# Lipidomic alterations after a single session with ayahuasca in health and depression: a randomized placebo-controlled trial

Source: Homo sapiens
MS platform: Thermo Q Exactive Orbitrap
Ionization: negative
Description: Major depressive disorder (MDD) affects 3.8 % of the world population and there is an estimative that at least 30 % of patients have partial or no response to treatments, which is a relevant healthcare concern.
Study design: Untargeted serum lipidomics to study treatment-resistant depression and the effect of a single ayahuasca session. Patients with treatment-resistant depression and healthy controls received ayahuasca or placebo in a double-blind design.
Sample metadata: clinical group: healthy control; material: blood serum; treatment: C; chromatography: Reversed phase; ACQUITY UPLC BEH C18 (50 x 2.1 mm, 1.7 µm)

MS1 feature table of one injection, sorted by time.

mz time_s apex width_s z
216.989 208 1.7e5 37 -
201.016 208 1.7e5 15 -
188.011 208 1.5e5 20 -
140.973 208 1.1e5 10 -
271.119 208 1.0e5 21 -
159.015 208 9.7e4 22 -
425.040 208 9.2e4 22 -
241.181 208 9.1e4 219 -
141.012 208 2.3e5 17 -
188.035 208 1.5e5 57 -
442.020 208 1.2e5 17 -
218.963 208 1.2e5 43 -
194.982 208 9.6e4 18 -
523.020 208 7.9e4 21 -
427.002 208 7.9e4 8 -
264.946 209 2.1e5 26 -
141.063 209 1.1e5 11 -
156.951 209 8.5e4 31 -
289.909 210 1.8e5 76 -
201.018 210 1.3e5 8 -
295.920 211 2.2e5 87 -
274.962 211 9.4e4 85 -
229.045 211 7.9e4 32 -
188.898 211 2.2e5 203 -
203.991 211 2.0e5 50 -
408.870 211 1.6e5 38 -
316.912 211 8.5e4 35 -
278.001 212 3.0e5 205 -
125.900 212 1.5e5 8 -
434.932 212 1.4e5 31 -
361.260 212 1.0e5 7 -
285.207 212 8.4e4 24 -
330.893 213 2.5e5 63 -
217.087 214 2.0e5 17 -
444.864 214 8.8e4 19 -
367.886 214 7.7e4 61 -
221.999 214 1.3e5 28 -
216.916 217 1.5e5 10 -
173.104 217 1.4e5 26 -
376.944 217 8.7e4 12 -
358.951 217 8.6e4 11 -
257.103 217 7.8e4 23 -
315.927 219 3.9e5 181 -
268.901 219 2.8e5 178 -
141.012 219 2.4e5 15 -
302.221 219 9.9e4 14 -
328.959 220 3.0e5 164 -
305.249 220 2.9e5 7 1
472.917 220 1.0e5 52 -
225.796 220 8.9e4 6 -
154.062 221 1.0e5 32 -
467.312 222 1.9e5 10 -
201.016 222 9.7e4 17 -
290.906 223 1.3e5 71 -
448.846 223 9.6e4 54 -
493.339 223 9.1e4 8 -
348.876 224 2.2e5 111 -
228.045 224 1.8e5 32 -
155.108 224 7.9e4 10 -
216.919 225 1.5e5 10 -
276.931 225 1.1e5 46 -
543.298 225 3.0e5 6 1
336.894 225 1.5e5 73 -
122.025 226 7.6e4 7 -
334.897 227 3.1e5 131 -
274.880 227 7.6e4 13 -
301.217 227 3.6e5 15 -
237.951 227 1.3e5 55 -
435.861 227 9.8e4 60 -
550.282 228 1.0e5 6 -
385.971 229 1.6e5 105 -
217.090 229 1.3e5 8 -
293.946 230 8.4e4 40 -
125.900 230 1.6e5 19 -
229.144 230 7.8e4 12 -
141.011 231 2.5e5 30 -
412.874 232 1.3e5 72 -
146.960 232 1.3e5 15 -
223.798 232 1.1e5 45 -
216.916 233 1.1e5 7 -
125.900 234 1.1e5 4 -
418.326 234 8.3e4 102 -
301.078 234 7.7e4 29 -
424.856 236 1.2e5 22 -
136.863 236 9.4e4 51 -
393.268 238 8.5e4 7 -
217.090 239 1.1e5 9 -
141.063 239 1.1e5 18 -
413.222 240 4.6e5 7 1
397.245 240 1.3e5 7 -
419.239 240 1.3e5 7 -
495.225 240 1.3e5 7 -
315.254 240 8.1e4 9 -
125.900 241 1.4e5 13 -
352.949 241 1.0e5 14 -
305.249 241 8.2e4 9 -
307.993 241 2.5e5 179 -
429.198 241 9.6e4 10 -
423.260 241 9.5e4 6 -
255.124 243 1.2e5 18 -
364.928 244 1.5e5 14 -
216.989 244 1.3e5 63 -
332.884 244 8.7e4 39 -
216.918 244 1.3e5 22 -
221.800 244 9.5e4 35 -
112.002 245 7.8e4 19 -
122.033 247 8.3e4 72 -
236.953 247 1.5e5 46 -
356.977 247 1.1e5 11 -
142.012 247 7.9e4 60 -
145.098 249 1.4e5 52 -
146.972 250 1.2e5 8 -
141.011 253 2.4e5 14 -
146.960 253 1.2e5 13 -
142.910 253 9.0e4 98 -
537.347 254 2.0e5 4 -
190.895 254 1.6e5 43 -
127.897 254 8.2e4 65 -
550.840 255 7.6e4 20 -
125.900 255 1.6e5 19 -
217.087 255 1.3e5 15 -
169.017 255 9.0e4 40 -
412.343 256 9.5e4 7 -
146.972 257 1.2e5 6 -
358.952 257 8.8e4 13 -
141.061 258 1.3e5 24 -
381.280 260 7.6e4 7 -
512.838 261 9.6e4 104 -
479.321 261 8.8e4 7 -
452.278 263 4.3e5 7 -
141.012 264 2.5e5 20 -
331.264 264 2.1e5 7 1
316.925 264 1.0e5 72 -
140.972 265 1.3e5 15 -
449.276 266 8.4e4 4 -
439.238 266 4.1e5 6 -
455.214 266 1.6e5 6 -
419.283 266 1.5e5 5 -
146.960 266 1.4e5 10 -
687.542 266 1.3e5 5 1
445.256 266 1.2e5 5 -
217.090 266 1.0e5 8 -
192.139 266 9.0e4 5 -
423.260 266 8.5e4 7 -
371.171 266 7.8e4 50 -
572.805 268 1.0e5 75 -
431.228 268 8.2e4 68 -
534.821 268 7.9e4 15 -
125.900 269 1.2e5 15 -
259.155 269 7.8e4 35 -
381.033 269 1.0e5 14 -
111.020 269 9.2e4 9 -
225.113 269 8.0e4 42 -
141.024 270 1.2e5 111 -
345.155 270 8.9e4 58 -
415.234 270 7.7e4 32 -
136.863 271 1.0e5 32 -
240.946 272 7.6e4 6 -
141.011 273 2.5e5 19 -
153.092 273 7.7e4 13 -
129.019 275 9.0e4 43 -
146.972 275 1.3e5 47 -
141.063 277 1.0e5 5 -
478.294 278 1.8e5 7 1
140.973 280 1.3e5 13 -
216.918 280 1.2e5 10 -
470.261 280 9.3e4 63 -
130.992 280 1.6e5 109 -
125.900 280 9.2e4 18 -
375.275 281 1.9e5 5 -
303.233 281 1.1e5 9 -
564.344 282 1.8e5 5 -
146.960 283 1.4e5 19 -
141.061 283 1.2e5 5 -
148.970 284 3.0e5 205 -
217.108 284 7.9e4 35 -
192.139 286 8.7e4 28 -
141.061 286 1.3e5 22 -
602.346 286 1.2e5 8 -
301.217 286 1.2e5 7 -
234.976 287 8.8e4 37 -
112.002 288 8.2e4 36 -
197.963 289 1.7e5 76 -
146.973 289 1.4e5 10 -
141.012 289 2.5e5 28 -
307.264 289 2.4e5 6 -
526.315 289 2.1e5 7 -
357.192 290 7.9e4 55 -
375.202 291 8.0e4 5 -
255.124 291 8.6e4 39 -
418.326 293 9.8e4 24 -
494.341 293 8.2e4 13 -
123.056 293 8.1e4 22 -
626.347 294 1.8e5 8 -
351.252 296 7.9e4 4 -
141.012 297 2.5e5 21 -
418.913 297 7.9e4 79 -
168.030 300 1.1e5 164 -
286.951 300 7.8e4 30 -
448.846 300 7.8e4 20 -
